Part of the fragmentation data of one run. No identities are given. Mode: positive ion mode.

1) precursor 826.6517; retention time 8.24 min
major (above 30% of base peak): 184.075. moderate (5-30%): 123.116	124.998	162.052	183.980	185.079	192.205	201.119	239.246	263.242	291.196	353.841	520.267	610.659	632.494	643.585	646.680	658.818	689.646	693.138	709.504	711.491	725.628	766.454	766.561	767.566	787.012	811.655.

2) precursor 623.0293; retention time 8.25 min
major (above 30% of base peak): 138.055	202.107	264.274	270.980	289.939	290.982	312.010	351.963	352.224	391.965	425.659	475.996	477.985	478.054	540.004	559.008	619.385. moderate (5-30%): 118.085	145.024	226.979	246.919	265.248	265.944	269.934	290.942	537.999	569.263	607.592.

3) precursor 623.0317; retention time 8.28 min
major (above 30% of base peak): 165.944	186.076	269.000	269.950	330.951	456.001	477.994	484.267	495.000	540.003	541.020	558.010	559.017	623.025. moderate (5-30%): 147.949	212.124	250.027	254.989	270.924	302.933	350.022	352.993	413.970	415.962	509.989	598.508	610.776	621.423.

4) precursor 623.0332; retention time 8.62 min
major (above 30% of base peak): 118.080	186.966	204.110	233.178	264.265	273.144	325.269	329.954	373.964	394.958	414.059	479.002	540.007	550.883	620.354	623.033. moderate (5-30%): 149.945	218.086	269.033	270.970	312.010	413.968	439.071	455.971	475.979	477.997	486.475	558.016.

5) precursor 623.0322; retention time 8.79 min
major (above 30% of base peak): 184.895	185.948	198.923	224.884	274.094	292.945	311.957	395.958	475.977	477.984	540.006	541.007	606.397	620.353	623.038. moderate (5-30%): 144.065	164.113	214.069	256.948	268.981	335.290	357.327	373.967	393.976	411.893	457.003	558.037	619.428.

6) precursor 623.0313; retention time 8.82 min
major (above 30% of base peak): 114.137	137.010	243.287	281.129	311.006	311.943	350.968	373.977	394.010	414.966	455.986	475.989	477.994	478.976	558.012	620.396	621.429	623.028. moderate (5-30%): 274.944	275.290	289.942	290.932	293.201	331.935	481.747	538.031	539.420	585.382.

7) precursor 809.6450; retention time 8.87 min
major (above 30% of base peak): 184.075. moderate (5-30%): 146.981	164.009	184.113	184.982	185.083	207.992	208.995	309.169	464.355	528.273	605.551	626.599	629.555	671.625	672.718	709.605	710.604	711.602	712.621	722.461	749.501	750.563	751.513	752.604	754.509	763.556	809.638.

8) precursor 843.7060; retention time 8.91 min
major (above 30% of base peak): 184.074. moderate (5-30%): 57.035	87.996	139.112	175.156	179.188	183.775	185.077	203.125	354.264	366.140	466.541	483.091	647.469	656.590	657.581	659.680	692.975	702.505	703.596	703.649	706.652	723.513	726.966	781.598	840.652	841.613	841.665.

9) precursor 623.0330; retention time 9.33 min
major (above 30% of base peak): 75.925	90.982	133.086	176.118	184.901	191.965	227.992	242.287	243.939	247.904	282.316	287.952	333.974	340.765	350.945	351.954	357.143	416.003	437.199	458.002	458.981	475.997	477.987	540.007	619.374	621.295	621.401	623.035.

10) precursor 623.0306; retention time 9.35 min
major (above 30% of base peak): 290.928	360.086	391.993	455.993	475.996	477.999	540.005	541.002	558.009	619.369	620.364	623.031. moderate (5-30%): 94.029	133.085	264.986	265.274	267.948	292.918	299.067	339.390	351.972	372.838	393.967	415.977	435.994	457.977	504.965	621.440.

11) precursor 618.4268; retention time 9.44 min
major (above 30% of base peak): 87.042	100.076	108.084	117.094	117.115	140.073	175.132	182.876	215.170	221.138	234.181	258.052	286.329	346.213	368.792	441.323	442.849	448.851	477.998	517.288	552.887	558.017	574.587	583.426	615.434	615.577	615.599	616.589.

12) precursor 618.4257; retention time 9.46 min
major (above 30% of base peak): 117.098	177.114	184.075	184.890	204.130	206.874	233.172	261.169	264.265	286.321	294.059	296.686	321.277	337.102	346.032	358.764	384.754	409.284	430.884	446.979	452.962	469.096	469.350	560.532	570.136	577.330	580.286	615.580.

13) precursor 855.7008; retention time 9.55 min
major (above 30% of base peak): 184.075. moderate (5-30%): 81.078	87.045	157.125	171.092	185.079	198.856	204.084	248.029	282.982	297.872	310.278	313.271	319.047	479.333	579.060	580.324	632.523	696.470	704.804	797.606	798.601	841.717	851.663	852.541	852.639	853.624	855.698.

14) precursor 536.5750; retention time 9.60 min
major (above 30% of base peak): 536.576. moderate (5-30%): 124.089	149.041	168.097	184.882	220.914	248.073	264.271	270.312	281.297	282.276	283.285	284.294	293.214	350.124	475.381. minor (below 5%): 88.078	135.003	256.273	299.303	310.810	312.765	323.086	340.358	349.268	368.967	468.687	476.430.

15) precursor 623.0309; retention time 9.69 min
major (above 30% of base peak): 91.043	329.950	331.950	333.960	352.806	353.957	455.991	477.987	540.006	541.012	621.404	623.031. moderate (5-30%): 46.963	87.057	178.181	211.214	247.926	268.290	268.922	346.158	349.948	393.974	421.229	457.980	475.997	511.994	558.015	619.540.

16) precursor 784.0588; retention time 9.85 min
major (above 30% of base peak): 184.076. moderate (5-30%): 98.987	99.082	117.093	157.103	157.124	175.131	176.132	183.924	186.126	203.128	215.144	216.144	229.146	233.176	244.175	269.111	293.116	313.757	331.226	449.795	506.320	528.744	645.587	647.600	684.612	779.812	782.101.

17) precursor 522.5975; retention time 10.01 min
major (above 30% of base peak): 522.597. moderate (5-30%): 270.317. minor (below 5%): 124.978	184.072	190.907	219.183	221.115	224.238	242.853	268.864	271.320	273.009	282.276	284.182	311.311	332.124	344.791	367.023	381.335	398.379	402.065	423.730	452.104	464.547	472.140	492.138	507.524	517.301.

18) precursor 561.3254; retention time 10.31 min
major (above 30% of base peak): 282.278	299.305	310.309	559.514	561.326. moderate (5-30%): 87.045	110.036	117.110	123.083	127.112	138.906	184.893	190.898	191.024	270.316	278.280	281.297	284.301	308.299	309.330	327.337	375.202	457.271	494.890	499.686	515.303	559.383	559.469.

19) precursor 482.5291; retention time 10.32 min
major (above 30% of base peak): 480.549	482.530. moderate (5-30%): 135.042	162.049	195.001	196.862	226.249	228.235	238.259	240.267	242.290	249.192	249.722	254.282	255.246	256.818	258.276	271.111	282.318	283.262	312.322	448.872	454.736	464.520	465.523	477.858	480.260	480.308.

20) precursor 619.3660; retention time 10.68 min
major (above 30% of base peak): 167.105	247.243	264.274	269.976	282.313	331.953	475.991	477.991	515.309	540.007	558.033	559.510	559.579	560.518	573.378	574.361	616.579	617.401	619.363. moderate (5-30%): 101.064	162.049	176.062	243.848	349.829	357.135	393.978	454.278	559.007.

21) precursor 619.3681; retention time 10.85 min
major (above 30% of base peak): 573.357	619.364. moderate (5-30%): 188.243	222.891	242.286	248.204	314.881	329.964	371.974	415.973	416.963	443.262	443.681	461.454	478.001	501.401	503.241	526.259	532.988	544.013	560.530	592.428	598.579	615.596	617.373	617.425	617.567	617.825.

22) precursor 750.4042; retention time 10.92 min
major (above 30% of base peak): 184.072	709.377. moderate (5-30%): 83.087	120.969	121.098	137.108	140.975	175.131	203.125	205.108	213.011	216.925	270.960	273.209	405.156	433.135	467.401	469.315	559.534	565.186	605.544	693.467	710.383	711.377	712.383	712.514	747.489	748.480.

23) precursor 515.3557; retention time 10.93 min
major (above 30% of base peak): 515.353. moderate (5-30%): 90.982	162.898	175.045	189.024	206.894	255.227	256.827	257.267	262.858	269.131	283.262	284.270	318.787	322.961	343.113	347.139	363.414	363.788	371.162	427.260	461.002	469.311	470.319	474.280	475.285	475.458	513.344.

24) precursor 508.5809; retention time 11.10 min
major (above 30% of base peak): 508.583. moderate (5-30%): 111.123	176.068	198.861	206.905	216.928	238.168	240.264	241.267	253.066	254.279	255.288	256.267	268.294	270.323	271.288	282.315	284.297	286.312	286.352	287.753	324.320	339.174	348.095	383.137	413.728	484.732	505.310.

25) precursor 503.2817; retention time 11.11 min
major (above 30% of base peak): 503.282. moderate (5-30%): 87.046	138.913	153.986	172.034	184.888	189.087	216.932	240.268	285.277	296.180	357.189	371.155	383.967	399.231	400.238	406.406	416.239	431.330	445.279	445.342	457.282	458.274	482.455	491.055	501.335	501.390	501.483.

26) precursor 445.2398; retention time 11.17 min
major (above 30% of base peak): 399.235	445.240. moderate (5-30%): 167.101	184.885	220.961	235.024	237.744	285.052	286.992	341.200	341.980	354.234	372.193	395.140	401.224	404.968	443.136	443.305.

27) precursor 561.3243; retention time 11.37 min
major (above 30% of base peak): 559.375	559.516	561.324. moderate (5-30%): 72.957	98.935	157.025	162.045	172.084	184.887	208.125	255.062	275.132	282.274	297.036	330.842	360.302	364.286	431.684	448.973	477.189	515.317	515.386	516.331	516.397	542.429	558.500	558.560	559.055.

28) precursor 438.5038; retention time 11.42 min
major (above 30% of base peak): 438.504. moderate (5-30%): 80.953	87.046	90.978	98.926	136.109	149.022	165.085	201.176	206.200	214.258	215.260	252.975	271.314	272.169	282.110	284.300	289.158	292.973	305.163	324.041	371.083	372.271	376.120	376.698	431.450.

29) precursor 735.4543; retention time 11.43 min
major (above 30% of base peak): 735.454. moderate (5-30%): 131.034	149.134	176.068	176.113	182.095	184.081	196.871	228.921	295.073	305.159	312.298	319.203	369.797	426.969	434.904	490.588	533.325	558.872	578.516	580.761	593.525	629.748	633.600	648.345	650.696	714.613	719.499.

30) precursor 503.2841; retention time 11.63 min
major (above 30% of base peak): 503.280. moderate (5-30%): 80.023	135.003	163.002	184.885	196.871	218.921	227.090	251.210	252.873	277.156	279.066	302.148	311.189	349.168	399.231	411.273	417.391	423.001	457.033	457.280	458.274	459.286	459.318	500.524	501.337	501.380	501.533.

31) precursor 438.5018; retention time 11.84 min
major (above 30% of base peak): 438.500. moderate (5-30%): 80.954	95.092	135.002	165.082	180.895	195.095	197.191	198.225	223.090	224.947	240.140	270.319	310.175	357.150	371.162	392.319	393.213	398.441	418.328.

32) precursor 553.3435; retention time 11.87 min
major (above 30% of base peak): 550.623	551.627. moderate (5-30%): 87.050	114.148	134.016	177.108	225.075	226.940	250.137	256.270	257.241	257.273	264.268	267.298	268.095	283.316	284.904	327.200	328.230	391.796	407.091	413.307	436.280	472.036	508.540	509.289	551.695	553.349.

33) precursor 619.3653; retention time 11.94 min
major (above 30% of base peak): 619.360. moderate (5-30%): 140.909	198.920	215.064	217.083	223.087	298.019	341.925	352.947	354.956	379.840	435.284	467.413	471.345	475.245	475.293	475.991	531.319	531.489	535.005	539.988	559.552	562.547	573.367	574.372	576.990	616.575	617.587.

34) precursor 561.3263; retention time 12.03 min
major (above 30% of base peak): 559.379	559.519	559.595	561.325. moderate (5-30%): 82.950	90.978	178.107	196.807	215.036	216.040	242.287	242.946	267.263	280.263	282.277	283.156	284.298	310.313	315.122	330.852	399.233	506.548	515.317	515.327	520.567	535.439	545.314	557.534.

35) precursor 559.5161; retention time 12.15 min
major (above 30% of base peak): 515.318	559.517. moderate (5-30%): 95.086	146.913	149.094	173.078	184.976	194.973	207.105	208.891	216.925	220.999	282.196	283.252	288.948	303.161	335.854	341.212	382.996	393.012	423.099	457.279	458.282	470.327	470.805	485.304	541.512	557.396.

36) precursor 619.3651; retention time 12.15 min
major (above 30% of base peak): 573.354	619.364. moderate (5-30%): 107.969	145.085	156.147	208.108	218.923	226.953	229.182	284.813	302.348	304.978	310.866	381.294	412.846	437.269	455.987	490.305	540.024	540.994	554.930	558.030	559.510	570.909	575.005	595.903	612.786	617.391.

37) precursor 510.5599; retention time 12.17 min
major (above 30% of base peak): 256.271	282.315	508.580	510.558. moderate (5-30%): 105.074	136.046	153.053	158.175	193.082	228.232	243.290	244.255	254.977	257.270	259.286	261.078	270.309	271.271	283.258	284.270	310.358	312.779	341.201	379.829	441.023	469.397	506.973	508.869.

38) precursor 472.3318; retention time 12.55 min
major (above 30% of base peak): 132.989	143.845	212.234	242.283	244.848	265.066	271.156	279.072	301.164	304.030	310.122	340.247	354.113	376.299	387.725	396.950	425.276	427.255	455.265	469.374	469.542	470.382.

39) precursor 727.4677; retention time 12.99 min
major (above 30% of base peak): 685.435	686.440. moderate (5-30%): 87.047	94.068	159.097	203.125	206.896	224.878	243.941	261.171	262.175	293.200	308.833	327.330	432.820	484.844	535.750	627.530	672.611	685.126	687.440	688.439	690.000	703.437	725.439	725.508	725.551	727.468.

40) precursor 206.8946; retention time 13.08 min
major (above 30% of base peak): 150.067. moderate (5-30%): 83.060	101.855	103.129	111.083	121.858	124.022	124.086	131.062	135.111	138.090	143.072	148.084	149.114	151.073	165.114	167.160	191.085. minor (below 5%): 155.909.

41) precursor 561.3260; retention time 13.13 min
major (above 30% of base peak): 559.381	559.512	561.318. moderate (5-30%): 119.958	138.906	176.068	184.896	192.928	207.123	210.887	226.957	232.987	240.856	242.284	242.847	256.261	260.116	282.273	284.301	301.141	330.855	346.787	349.933	433.007	480.104	515.315	516.333	558.551.

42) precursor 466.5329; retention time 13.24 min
major (above 30% of base peak): 466.534. moderate (5-30%): 95.085	96.921	151.148	157.841	176.057	184.071	240.952	242.283	253.136	259.088	265.267	282.824	286.837	318.060	341.220	343.799	405.080	464.294. minor (below 5%): 147.007	270.316.

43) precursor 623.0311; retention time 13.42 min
major (above 30% of base peak): 131.091	188.912	201.122	228.181	245.976	290.935	293.003	294.321	365.828	384.737	391.981	393.961	399.681	402.663	419.826	450.275	454.711	493.285	540.008	542.799	558.017	623.035. moderate (5-30%): 168.002	207.025	229.935	291.949	380.860	482.143.

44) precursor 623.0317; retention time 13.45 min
major (above 30% of base peak): 475.985	477.986	540.007	540.999	558.018	623.035. moderate (5-30%): 95.086	190.972	204.977	236.171	289.935	291.851	336.915	351.940	352.942	373.971	387.014	416.027	420.063	436.334	439.879	443.141	455.992	463.241	470.931	483.795	491.481	531.746.

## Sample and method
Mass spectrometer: maXis
Study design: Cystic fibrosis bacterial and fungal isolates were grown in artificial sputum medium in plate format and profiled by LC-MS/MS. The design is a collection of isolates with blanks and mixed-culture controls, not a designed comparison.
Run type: blank
Dataset: CF Strains ASM Media
Keywords: Cystic Fibrosis, isolates, pathogen
